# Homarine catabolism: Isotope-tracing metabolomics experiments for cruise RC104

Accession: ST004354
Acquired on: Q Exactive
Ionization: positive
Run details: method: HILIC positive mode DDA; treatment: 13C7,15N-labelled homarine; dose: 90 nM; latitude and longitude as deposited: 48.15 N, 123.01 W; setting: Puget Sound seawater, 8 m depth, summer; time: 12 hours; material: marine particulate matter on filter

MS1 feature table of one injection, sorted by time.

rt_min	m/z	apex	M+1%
22.95	137.9804	6.8e3	-
22.97	186.9609	1.4e4	-
22.97	271.9309	1.2e4	-
22.97	254.9194	1.0e4	-
22.97	245.0199	8.5e3	-
22.97	223.9866	8.1e3	-
22.97	319.9299	8.1e3	-
22.97	233.9804	7.7e3	-
22.97	114.5586	7.1e3	-
23.00	139.1230	5.5e4	-
23.00	260.9974	3.6e4	-
23.00	313.0001	1.6e4	-
23.00	341.9379	1.3e4	-
23.00	297.9481	1.2e4	-
23.00	182.0315	9.9e3	-
23.00	184.0373	9.4e3	-
23.00	259.9630	9.3e3	-
23.00	361.8932	8.1e3	-
23.00	232.9837	8.0e3	-
23.00	175.9523	6.9e3	-
23.02	247.9604	3.6e4	-
23.02	204.9010	1.8e4	-
23.02	304.9871	1.8e4	-
23.02	199.0414	1.2e4	-
23.02	240.9187	1.1e4	-
23.02	290.9755	1.0e4	-
23.02	375.1160	9.4e3	-
23.02	228.9158	6.6e3	-
23.04	215.9736	6.3e4	-
23.04	161.0501	3.4e4	-
23.04	344.9553	3.0e4	-
23.04	157.9794	2.2e4	-
23.04	299.9432	1.1e4	-
23.07	247.9831	3.8e4	-
23.07	174.9471	2.6e4	-
23.07	203.9933	2.6e4	-
23.07	300.9654	2.4e4	-
23.07	328.9777	2.3e4	-
23.07	201.0300	1.6e4	-
23.07	327.9436	1.1e4	-
23.07	345.9157	9.3e3	-
23.07	305.9402	7.2e3	-
23.07	119.9950	6.7e3	-
23.09	154.9478	4.4e4	-
23.09	219.9708	4.2e4	-
23.09	263.9606	2.7e4	-
23.09	231.9829	2.5e4	-
23.09	236.0740	2.1e4	-
23.09	283.9539	1.7e4	-
23.09	361.9192	1.2e4	-
23.09	273.9640	1.0e4	-
23.09	183.0277	9.1e3	-
23.09	259.9390	8.9e3	-
23.09	215.9492	7.8e3	-
23.09	190.9564	7.7e3	-
23.09	112.9315	7.6e3	-
23.09	181.1628	7.2e3	-
23.09	233.9715	6.9e3	-
23.09	132.1496	6.8e3	-
23.11	181.0308	4.0e4	-
23.11	101.9846	3.8e4	-
23.11	199.9960	3.0e4	-
23.11	240.9981	2.7e4	-
23.11	107.0706	2.2e4	-
23.11	274.9980	2.0e4	-
23.11	168.0437	2.0e4	-
23.11	206.9340	1.8e4	-
23.11	172.9584	1.6e4	-
23.11	84.0119	1.6e4	-
23.11	405.8831	1.6e4	-
23.11	148.9435	1.3e4	-
23.11	188.9234	1.2e4	-
23.11	178.0141	1.0e4	-
23.11	450.9069	9.6e3	-
23.11	273.9396	9.3e3	-
23.11	225.0206	9.2e3	-
23.11	289.9170	7.8e3	-
23.11	189.9700	7.6e3	-
23.13	170.9253	4.3e4	-
23.13	253.9647	1.8e4	-
23.13	60.0645	1.5e4	-
23.13	102.0666	1.1e4	-
23.13	221.9203	8.8e3	-
23.13	109.1015	7.8e3	-
23.15	204.9130	6.5e4	-
23.15	82.9455	6.4e4	-
23.15	135.0475	5.9e4	-
23.15	156.9906	4.1e4	-
23.15	141.1386	3.0e4	-
23.15	270.8846	2.7e4	-
23.15	105.0427	2.6e4	-
23.15	73.0768	2.5e4	-
23.15	168.0689	2.1e4	-
23.15	296.9181	2.0e4	-
23.15	117.1389	2.0e4	-
23.15	131.0816	1.9e4	-
23.15	138.0550	1.9e4	-
23.15	132.1020	1.9e4	-
23.15	146.0754	1.7e4	-
23.15	115.9643	1.6e4	-
23.15	162.9070	1.6e4	-
23.15	122.9376	1.4e4	-
23.15	222.9110	1.4e4	-
23.15	260.0012	1.4e4	-
23.15	252.1441	1.3e4	-
23.15	104.1074	1.2e4	-
23.15	125.1075	9.9e3	-
23.15	133.1336	8.0e3	-
23.15	167.0679	7.0e3	-
23.18	222.9171	1.2e4	-
23.18	315.9208	1.1e4	-
23.18	114.9556	1.0e4	-
23.18	151.0353	7.1e3	-
23.18	378.9550	7.0e3	-
23.20	127.0867	1.5e4	-
23.20	75.0941	1.3e4	-
23.20	167.0128	1.1e4	-
23.20	76.0764	1.0e4	-
23.20	219.9293	1.0e4	-
23.20	101.1077	7.7e3	-
23.22	234.9177	6.7e4	-
23.22	102.1281	6.3e4	-
23.22	158.9860	1.7e4	-
23.22	240.9565	1.6e4	-
23.22	99.0921	1.5e4	-
23.22	238.8884	1.4e4	-
23.22	239.9226	1.3e4	-
23.22	218.9747	1.3e4	-
23.22	304.8602	1.2e4	-
23.22	224.9790	1.1e4	-
23.22	223.9450	1.1e4	-
23.22	139.9879	1.0e4	-
23.22	100.0510	8.8e3	-
23.22	206.9434	7.2e3	-
23.25	98.9951	3.7e4	-
23.25	284.9880	2.5e4	-
23.25	198.9620	2.5e4	-
23.25	141.0139	2.0e4	-
23.25	215.1455	1.4e4	-
23.25	223.0502	1.1e4	-
23.25	149.0597	7.6e3	-
23.27	173.9925	3.3e4	-
23.27	211.9519	2.9e4	-
23.29	165.0702	3.9e4	-
23.29	409.8804	1.1e4	-
23.29	217.9501	8.8e3	-
23.29	98.9889	7.9e3	-
23.29	143.0551	7.8e3	-
23.29	189.9700	7.5e3	-
23.32	303.9287	1.4e4	-
23.32	124.0375	1.4e4	-
23.32	149.1173	7.5e3	-
23.32	122.0715	6.7e3	-
23.34	214.9395	3.3e4	-
23.34	102.0134	3.1e4	-
23.34	181.0308	2.9e4	-
23.34	158.0149	1.1e4	-
23.34	192.9577	1.0e4	-
23.34	347.8926	9.8e3	-
23.34	81.5212	9.0e3	-
23.34	228.1052	7.9e3	-
23.36	142.0517	6.5e4	-
23.36	132.9659	2.6e4	-
23.36	167.0470	1.8e4	-
23.36	83.0152	1.4e4	-
23.36	163.0294	1.2e4	-
23.36	152.1281	1.0e4	-
23.36	101.0794	8.9e3	-
23.38	182.0774	1.9e4	-
23.38	99.9878	1.3e4	-
23.38	138.9872	8.0e3	-
23.38	225.0205	7.5e3	-
23.38	73.0777	7.4e3	-
23.38	349.9256	7.4e3	-
23.40	101.0255	3.1e4	-
23.40	142.0542	2.4e4	-
23.40	145.9343	2.3e4	-
23.40	125.0710	2.1e4	-
23.40	281.9208	1.9e4	-
23.40	280.8868	1.2e4	-
23.40	214.9006	1.1e4	-
23.40	121.0190	1.0e4	-
23.40	119.9949	7.1e3	-
23.43	156.9454	9.9e3	-
23.43	167.0495	8.7e3	-
23.43	111.5411	7.4e3	-
23.43	141.9768	7.1e3	-
23.43	119.0624	6.6e3	-
23.45	88.1126	1.7e4	-
23.45	321.9008	1.4e4	-
23.45	337.8783	1.3e4	-
23.45	425.8579	1.2e4	-
23.45	368.8664	8.8e3	-
23.45	125.0197	8.6e3	-
23.45	119.0359	8.1e3	-
23.45	222.9525	8.0e3	-
23.45	276.8858	8.0e3	-
23.48	104.9082	2.8e4	-
23.48	229.0722	1.0e4	-
23.48	83.0861	7.6e3	-
